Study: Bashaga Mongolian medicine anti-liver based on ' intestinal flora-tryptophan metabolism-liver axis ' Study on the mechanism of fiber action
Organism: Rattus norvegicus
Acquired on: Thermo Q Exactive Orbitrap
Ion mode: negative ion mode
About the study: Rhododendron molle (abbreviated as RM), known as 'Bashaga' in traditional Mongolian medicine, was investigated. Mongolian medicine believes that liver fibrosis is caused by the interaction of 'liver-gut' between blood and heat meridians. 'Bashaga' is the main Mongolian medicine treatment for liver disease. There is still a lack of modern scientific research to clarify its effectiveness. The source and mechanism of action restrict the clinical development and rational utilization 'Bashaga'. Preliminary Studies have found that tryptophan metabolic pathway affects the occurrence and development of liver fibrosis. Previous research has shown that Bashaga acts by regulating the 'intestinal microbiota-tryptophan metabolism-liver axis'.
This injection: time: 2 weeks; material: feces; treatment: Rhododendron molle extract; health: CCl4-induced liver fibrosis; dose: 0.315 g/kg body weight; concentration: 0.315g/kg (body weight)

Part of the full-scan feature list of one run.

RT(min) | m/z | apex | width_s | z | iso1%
4.88 | 221.0812 | 3.8e5 | 11 | - | -
4.88 | 520.3637 | 3.7e5 | 9 | - | -
4.88 | 535.3632 | 2.4e5 | 13 | - | -
4.88 | 177.0910 | 1.8e5 | 15 | - | -
4.88 | 333.2069 | 1.7e5 | 9 | - | -
4.88 | 549.2519 | 1.4e5 | 13 | - | -
4.88 | 594.3377 | 5.8e4 | 11 | - | -
4.92 | 537.2883 | 4.0e5 | 9 | - | -
4.92 | 253.1441 | 3.4e5 | 35 | - | -
4.92 | 837.5486 | 2.8e5 | 11 | - | -
4.92 | 552.3183 | 2.6e5 | 13 | - | -
4.92 | 535.2731 | 2.2e5 | 15 | - | -
4.92 | 397.1673 | 1.9e5 | 13 | - | -
4.92 | 417.2302 | 1.6e5 | 17 | - | -
4.92 | 361.2019 | 1.5e5 | 11 | - | -
4.92 | 537.2354 | 1.5e5 | 9 | - | -
4.92 | 433.2954 | 1.3e5 | 20 | - | -
4.92 | 524.3303 | 1.1e5 | 33 | - | -
4.92 | 437.2902 | 1.0e5 | 15 | - | -
4.92 | 455.2652 | 9.6e4 | 13 | - | -
4.92 | 395.2078 | 7.7e4 | 22 | - | -
4.92 | 420.2467 | 7.4e4 | 11 | - | -
4.92 | 509.2570 | 6.3e4 | 20 | - | -
4.92 | 621.1968 | 6.0e4 | 9 | - | -
4.96 | 539.3035 | 3.8e5 | 33 | - | -
4.96 | 551.3033 | 3.6e5 | 13 | - | -
4.96 | 813.5509 | 2.9e5 | 9 | - | -
4.96 | 443.2564 | 2.9e5 | 11 | - | -
4.96 | 224.8028 | 2.5e5 | 30 | - | -
4.96 | 492.2580 | 2.5e5 | 11 | 1 | 35
4.96 | 529.3197 | 1.7e5 | 11 | - | -
4.96 | 349.1686 | 1.6e5 | 15 | - | -
4.96 | 469.2955 | 1.5e5 | 15 | - | -
4.96 | 369.1373 | 1.5e5 | 13 | - | -
4.96 | 226.8005 | 1.4e5 | 26 | - | -
4.96 | 483.2949 | 1.3e5 | 17 | - | -
4.96 | 873.6075 | 9.9e4 | 9 | - | -
4.96 | 433.2228 | 9.7e4 | 11 | - | -
4.96 | 564.3173 | 9.2e4 | 11 | - | -
4.96 | 586.3599 | 8.1e4 | 15 | - | -
4.96 | 354.2368 | 7.5e4 | 22 | - | -
4.96 | 431.2801 | 7.4e4 | 20 | - | -
4.96 | 543.2981 | 7.4e4 | 13 | - | -
4.96 | 107.3415 | 6.4e4 | 9 | - | -
4.96 | 385.1679 | 5.5e4 | 13 | - | -
4.96 | 542.3336 | 4.9e4 | 20 | - | -
4.96 | 491.2437 | 4.1e4 | 15 | - | -
4.99 | 293.1392 | 2.9e5 | 15 | - | -
4.99 | 471.2419 | 2.6e5 | 26 | - | -
4.99 | 337.2018 | 2.1e5 | 11 | - | -
4.99 | 391.2488 | 2.0e5 | 9 | - | -
4.99 | 470.2749 | 1.6e5 | 13 | - | -
4.99 | 725.4596 | 1.3e5 | 9 | - | -
4.99 | 188.1104 | 1.1e5 | 11 | - | -
4.99 | 439.2514 | 1.0e5 | 9 | - | -
4.99 | 551.1943 | 8.6e4 | 9 | - | -
4.99 | 297.1703 | 7.6e4 | 24 | - | -
4.99 | 559.3480 | 7.2e4 | 24 | - | -
4.99 | 363.2540 | 6.4e4 | 11 | - | -
4.99 | 429.1943 | 5.8e4 | 17 | - | -
4.99 | 535.2914 | 4.9e4 | 37 | - | -
5.03 | 186.8967 | 4.3e5 | 46 | - | -
5.03 | 170.8830 | 3.9e5 | 35 | - | -
5.03 | 611.3440 | 2.5e5 | 24 | 1 | 32
5.03 | 302.0668 | 2.5e5 | 11 | - | -
5.03 | 429.2639 | 2.2e5 | 13 | - | -
5.03 | 212.8839 | 1.8e5 | 39 | - | -
5.03 | 349.2379 | 1.7e5 | 9 | - | -
5.03 | 523.2730 | 1.7e5 | 17 | - | -
5.03 | 103.9188 | 1.5e5 | 41 | - | -
5.03 | 634.3671 | 1.4e5 | 11 | - | -
5.03 | 413.1996 | 1.4e5 | 9 | - | -
5.03 | 279.7963 | 1.3e5 | 33 | - | -
5.03 | 566.3326 | 1.2e5 | 26 | - | -
5.03 | 213.8823 | 8.7e4 | 26 | - | -
5.03 | 467.3014 | 6.9e4 | 20 | - | -
5.03 | 309.1706 | 4.4e4 | 11 | - | -
5.06 | 331.1550 | 1.3e5 | 9 | - | -
5.06 | 225.9259 | 1.3e5 | 33 | - | -
5.06 | 241.1440 | 1.2e5 | 22 | - | -
5.06 | 235.9256 | 9.8e4 | 54 | - | -
5.06 | 257.1754 | 9.5e4 | 13 | - | -
5.06 | 120.8974 | 8.8e4 | 43 | - | -
5.06 | 527.3581 | 7.0e4 | 17 | - | -
5.06 | 440.2113 | 6.6e4 | 9 | - | -
5.06 | 193.9098 | 6.3e4 | 33 | - | -
5.06 | 362.8750 | 6.1e4 | 15 | - | -
5.06 | 207.9304 | 5.9e4 | 35 | - | -
5.06 | 254.1476 | 5.0e4 | 22 | - | -
5.10 | 420.2289 | 3.4e5 | 9 | 1 | 25
5.10 | 323.1533 | 2.2e5 | 11 | - | -
5.10 | 365.0539 | 2.1e5 | 9 | - | -
5.10 | 251.1284 | 1.5e5 | 11 | - | -
5.10 | 223.1697 | 1.3e5 | 9 | - | -
5.10 | 255.8218 | 9.8e4 | 33 | - | -
5.10 | 480.3408 | 9.7e4 | 52 | - | -
5.10 | 466.2331 | 7.9e4 | 11 | - | -
5.10 | 215.8797 | 7.4e4 | 24 | - | -
5.10 | 661.4884 | 5.4e4 | 9 | - | -
5.10 | 541.3358 | 4.7e4 | 13 | - | -
5.14 | 385.2381 | 5.3e5 | 11 | 1 | 29
5.14 | 299.0823 | 4.8e5 | 9 | - | -
5.14 | 428.0493 | 2.5e5 | 9 | - | -
5.14 | 307.1185 | 2.4e5 | 9 | - | -
5.14 | 225.0550 | 2.0e5 | 11 | - | -
5.14 | 431.2433 | 2.0e5 | 11 | 1 | 43
5.14 | 498.2494 | 1.6e5 | 13 | - | -
5.14 | 411.0594 | 1.3e5 | 9 | - | -
5.14 | 489.0023 | 1.1e5 | 9 | - | -
5.14 | 538.2911 | 6.1e4 | 9 | - | -
5.14 | 339.2175 | 6.0e4 | 28 | - | -
5.14 | 281.7933 | 6.0e4 | 22 | - | -
5.14 | 409.2591 | 5.9e4 | 20 | - | -
5.17 | 497.3482 | 5.7e5 | 15 | 1 | 31
5.17 | 385.2051 | 3.3e5 | 11 | - | -
5.17 | 224.8263 | 1.6e5 | 43 | - | -
5.17 | 492.3412 | 1.3e5 | 64 | - | -
5.17 | 376.2156 | 1.2e5 | 11 | - | -
5.17 | 557.3691 | 1.2e5 | 17 | - | -
5.17 | 537.3787 | 1.2e5 | 9 | - | -
5.17 | 514.3380 | 1.0e5 | 20 | - | -
5.17 | 570.3178 | 9.8e4 | 9 | - | -
5.17 | 807.3215 | 9.5e4 | 6 | - | -
5.17 | 489.2474 | 8.8e4 | 9 | - | -
5.17 | 511.3629 | 8.0e4 | 65 | - | -
5.17 | 193.8147 | 8.0e4 | 52 | - | -
5.17 | 303.1088 | 6.5e4 | 35 | - | -
5.17 | 397.2219 | 6.2e4 | 30 | - | -
5.17 | 335.1863 | 6.0e4 | 20 | - | -
5.17 | 146.9222 | 5.7e4 | 30 | - | -
5.17 | 226.8234 | 5.4e4 | 15 | - | -
5.17 | 523.2347 | 4.8e4 | 15 | - | -
5.17 | 444.2836 | 3.5e4 | 15 | - | -
5.21 | 526.3203 | 5.1e5 | 11 | 1 | 40
5.21 | 449.1848 | 3.2e5 | 9 | - | -
5.21 | 327.1810 | 2.3e5 | 11 | - | -
5.21 | 554.3483 | 2.2e5 | 11 | - | -
5.21 | 431.1838 | 1.9e5 | 9 | - | -
5.21 | 543.2630 | 1.5e5 | 13 | - | -
5.21 | 209.0845 | 1.4e5 | 9 | - | -
5.21 | 443.2413 | 1.3e5 | 9 | - | -
5.21 | 484.2557 | 1.2e5 | 9 | - | -
5.21 | 158.9774 | 4.5e4 | 17 | - | -
5.21 | 247.8919 | 4.5e4 | 15 | - | -
5.25 | 553.3196 | 4.8e5 | 15 | 1 | 27
5.25 | 124.8899 | 4.0e5 | 50 | - | -
5.25 | 457.2825 | 3.0e5 | 11 | - | -
5.25 | 245.8943 | 2.7e5 | 30 | - | -
5.25 | 213.9159 | 1.8e5 | 33 | - | -
5.25 | 149.9119 | 1.4e5 | 35 | - | -
5.25 | 395.1529 | 1.3e5 | 9 | - | -
5.25 | 239.9031 | 1.3e5 | 30 | - | -
5.25 | 209.9483 | 1.2e5 | 24 | - | -
5.25 | 166.8906 | 9.4e4 | 35 | - | -
5.25 | 357.2644 | 8.8e4 | 15 | - | -
5.25 | 619.2567 | 7.9e4 | 9 | - | -
5.25 | 306.8154 | 6.9e4 | 26 | - | -
5.28 | 591.3181 | 5.1e5 | 11 | 1 | 28
5.28 | 435.2750 | 4.1e5 | 11 | 1 | 26
5.28 | 483.2055 | 2.2e5 | 9 | - | -
5.28 | 469.2260 | 1.7e5 | 15 | - | -
5.28 | 240.9015 | 1.0e5 | 39 | - | -
5.28 | 177.0911 | 9.0e4 | 20 | - | -
5.28 | 542.3164 | 8.4e4 | 13 | - | -
5.28 | 510.3143 | 7.0e4 | 9 | - | -
5.28 | 315.1090 | 6.3e4 | 20 | - | -
5.28 | 229.1804 | 4.8e4 | 13 | - | -
5.32 | 495.2951 | 4.9e5 | 9 | 1 | 30
5.32 | 777.3117 | 3.0e5 | 7 | - | -
5.32 | 357.1739 | 2.9e5 | 13 | 1 | 19
5.32 | 656.3296 | 2.7e5 | 7 | - | -
5.32 | 651.4109 | 1.8e5 | 11 | - | -
5.32 | 615.3150 | 1.5e5 | 7 | - | -
5.32 | 176.0342 | 5.5e4 | 15 | - | -
5.32 | 252.7775 | 5.5e4 | 26 | - | -
5.35 | 498.2892 | 3.1e5 | 11 | - | -
5.35 | 555.3302 | 2.7e5 | 13 | - | -
5.35 | 255.1598 | 2.7e5 | 17 | - | -
5.35 | 572.3198 | 2.6e5 | 15 | 1 | 45
5.35 | 251.0922 | 2.6e5 | 9 | - | -
5.35 | 520.3268 | 2.5e5 | 11 | 1 | 41
5.35 | 667.2529 | 2.2e5 | 11 | - | -
5.35 | 640.2333 | 2.2e5 | 11 | - | -
5.35 | 535.2371 | 1.8e5 | 9 | - | -
5.35 | 243.1597 | 1.8e5 | 11 | - | -
5.35 | 586.2992 | 1.6e5 | 15 | 1 | 48
5.35 | 179.1068 | 1.5e5 | 9 | - | -
5.35 | 583.2912 | 1.5e5 | 15 | - | -
5.35 | 383.2227 | 1.4e5 | 11 | - | -
5.35 | 647.2515 | 7.3e4 | 9 | - | -
5.35 | 303.1633 | 6.1e4 | 11 | - | -
5.39 | 317.0663 | 5.0e5 | 11 | - | -
5.39 | 359.2436 | 2.9e5 | 9 | - | -
5.39 | 650.3802 | 1.9e5 | 9 | - | -
5.39 | 224.8028 | 1.6e5 | 30 | - | -
5.39 | 285.1259 | 1.3e5 | 11 | - | -
5.43 | 457.2957 | 5.5e5 | 13 | 1 | 27
5.43 | 490.3527 | 4.0e5 | 13 | 1 | 26
5.43 | 402.3122 | 1.1e5 | 9 | - | -
5.43 | 520.2916 | 6.6e4 | 13 | - | -
